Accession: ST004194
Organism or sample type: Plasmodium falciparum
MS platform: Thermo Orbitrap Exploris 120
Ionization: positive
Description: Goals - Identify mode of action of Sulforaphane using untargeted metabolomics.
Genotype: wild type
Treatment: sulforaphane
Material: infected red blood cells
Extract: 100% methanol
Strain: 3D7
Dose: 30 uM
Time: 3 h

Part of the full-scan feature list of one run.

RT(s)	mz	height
479	213.087	3.9e5
479	245.150	3.1e5
479	818.367	3.0e5
479	182.190	2.8e5
480	678.349	9.4e5
480	581.341	5.7e5
480	698.255	4.3e5
480	279.093	2.9e5
481	684.482	1.5e6
481	760.646	1.3e6
481	182.104	5.5e5
481	239.164	2.8e5
481	732.610	2.5e5
482	375.145	2.0e6
482	466.197	4.8e5
482	452.199	4.7e5
482	112.050	3.3e5
482	393.311	3.2e5
482	307.212	2.9e5
483	684.683	1.8e6
483	145.134	7.4e5
483	753.260	6.2e5
483	340.273	3.8e5
483	168.077	3.1e5
483	74.060	2.7e5
483	705.582	2.6e5
484	845.342	5.6e5
484	476.329	5.1e5
485	499.187	2.1e6
485	760.537	1.7e6
485	855.350	1.1e6
485	684.783	1.0e6
485	319.140	6.2e5
485	926.392	5.8e5
485	192.138	4.7e5
485	453.193	3.9e5
485	855.100	3.8e5
485	491.300	3.6e5
485	622.348	3.5e5
485	298.154	3.4e5
485	412.796	2.7e5
485	812.615	7.8e5
485	625.237	6.1e5
486	760.312	1.1e6
486	855.727	8.6e5
486	239.072	6.7e5
486	285.241	4.3e5
486	432.183	3.0e5
487	855.601	1.3e6
487	611.333	2.9e5
487	845.844	2.5e5
488	144.102	1.7e6
488	328.190	1.2e6
488	760.869	8.8e5
488	240.117	8.7e5
488	976.388	6.7e5
488	964.393	5.9e5
488	213.095	3.6e5
488	76.076	3.2e5
489	239.129	2.6e6
489	471.354	1.9e6
489	1033.436	1.3e6
489	684.583	1.3e6
489	760.201	1.2e6
489	239.064	1.2e6
489	239.142	9.2e5
489	239.060	7.2e5
489	159.149	5.3e5
489	239.041	4.3e5
489	940.898	4.3e5
489	477.147	4.0e5
489	759.223	3.6e5
489	176.128	3.5e5
490	239.159	8.6e5
490	239.151	7.1e5
491	760.424	2.0e6
491	1034.102	8.2e5
491	573.306	7.6e5
491	500.190	4.1e5
491	517.193	2.8e5
492	1032.769	8.7e5
492	242.099	6.7e5
492	272.106	6.6e5
492	152.038	5.3e5
492	538.119	3.2e5
493	203.086	1.7e6
493	684.883	9.6e5
493	342.054	5.0e5
493	80.037	2.6e5
494	465.274	2.1e6
494	337.679	8.9e5
494	105.934	8.8e5
494	855.728	7.9e5
494	584.439	7.5e5
494	87.100	3.9e5
495	242.113	1.1e6
495	477.253	6.3e5
495	99.091	4.1e5
495	119.302	3.8e5
495	419.214	3.4e5
